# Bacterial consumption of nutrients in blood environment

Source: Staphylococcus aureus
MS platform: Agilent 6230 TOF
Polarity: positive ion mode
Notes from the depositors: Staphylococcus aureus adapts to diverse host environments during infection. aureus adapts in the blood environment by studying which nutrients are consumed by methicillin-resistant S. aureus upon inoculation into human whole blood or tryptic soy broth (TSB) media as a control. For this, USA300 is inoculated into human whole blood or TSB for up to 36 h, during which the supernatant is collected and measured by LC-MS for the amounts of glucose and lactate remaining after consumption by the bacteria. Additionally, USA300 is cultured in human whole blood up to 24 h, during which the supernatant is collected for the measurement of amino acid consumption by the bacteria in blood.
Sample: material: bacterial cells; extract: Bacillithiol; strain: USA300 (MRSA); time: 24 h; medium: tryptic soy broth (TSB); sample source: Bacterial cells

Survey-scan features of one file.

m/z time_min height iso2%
114.095 1.27 6.8e4 -
924.661 1.27 5.5e4 -
229.146 1.29 5.2e5 -
505.342 1.29 4.6e5 6
207.164 1.29 3.5e5 -
483.360 1.29 3.4e5 -
500.386 1.29 2.3e5 -
224.191 1.29 2.2e5 -
563.383 1.29 2.1e5 -
442.344 1.29 2.0e5 -
541.401 1.29 1.5e5 -
146.081 1.29 1.3e5 -
558.428 1.29 1.2e5 -
621.423 1.29 8.0e4 -
190.075 1.29 7.5e4 -
190.111 1.29 6.8e4 -
176.097 1.29 6.2e4 -
116.106 1.29 6.1e4 -
102.091 1.30 1.2e6 -
447.300 1.30 5.3e5 -
160.136 1.30 5.2e5 -
425.318 1.30 3.6e5 -
143.118 1.30 2.0e5 -
69.070 1.30 1.8e5 -
171.164 1.30 5.9e4 -
111.117 1.32 1.8e6 -
129.128 1.32 9.2e5 -
170.157 1.32 4.7e5 -
187.173 1.32 3.7e5 -
389.258 1.32 2.9e5 -
152.145 1.32 5.3e4 -
118.049 1.35 7.1e4 -
647.464 1.39 5.9e5 11
545.514 1.39 2.3e5 11
353.128 1.45 1.5e5 19
409.191 1.45 9.5e4 21
179.096 1.45 5.5e4 -
537.541 1.47 5.6e4 -
471.279 1.49 7.0e5 4
453.268 1.49 2.9e5 -
493.261 1.49 2.4e5 -
499.310 1.49 6.6e4 -
500.385 1.50 1.8e5 -
132.067 1.50 1.3e5 -
924.661 1.50 1.2e5 18
513.325 1.50 9.5e4 -
910.646 1.50 9.1e4 -
915.601 1.50 8.5e4 -
558.427 1.50 7.0e4 -
329.216 1.50 6.4e4 -
389.259 1.52 1.2e6 -
447.300 1.52 9.1e5 -
251.191 1.52 6.4e5 -
309.234 1.52 6.1e5 -
88.076 1.52 5.7e5 -
425.318 1.52 5.6e5 -
442.345 1.52 4.3e5 5
505.341 1.52 2.8e5 -
146.119 1.52 2.6e5 -
483.360 1.52 1.9e5 -
202.078 1.52 1.6e5 -
929.616 1.52 1.3e5 19
177.055 1.52 5.7e4 -
331.217 1.53 1.5e6 -
158.084 1.53 1.1e6 2
273.174 1.53 8.1e5 -
144.067 1.53 4.9e5 -
326.261 1.53 1.9e5 -
199.112 1.53 1.3e5 -
110.096 1.53 1.0e5 -
943.631 1.53 6.8e4 19
202.109 1.53 5.5e4 -
130.051 1.55 1.2e6 -
188.096 1.55 8.2e5 -
216.129 1.55 1.9e5 -
193.148 1.55 1.5e5 -
324.124 1.55 1.4e5 -
957.647 1.55 8.3e4 19
272.083 1.55 6.4e4 -
215.131 1.57 2.4e5 -
733.438 1.57 1.6e5 -
240.091 1.57 1.5e5 -
210.083 1.57 5.9e4 -
218.108 1.58 6.1e5 2
186.080 1.58 1.9e5 -
170.084 1.60 5.2e6 -
339.162 1.60 3.6e5 -
705.407 1.60 1.0e5 -
132.102 1.60 1.0e5 -
228.128 1.60 9.5e4 -
211.112 1.60 9.1e4 -
308.129 1.60 7.9e4 -
225.092 1.60 7.3e4 -
340.161 1.62 1.0e5 -
215.179 1.62 9.2e4 -
132.066 1.63 9.8e4 -
146.079 1.63 8.6e4 -
237.163 1.63 5.8e4 -
281.118 1.63 5.4e4 -
104.070 1.65 3.3e5 -
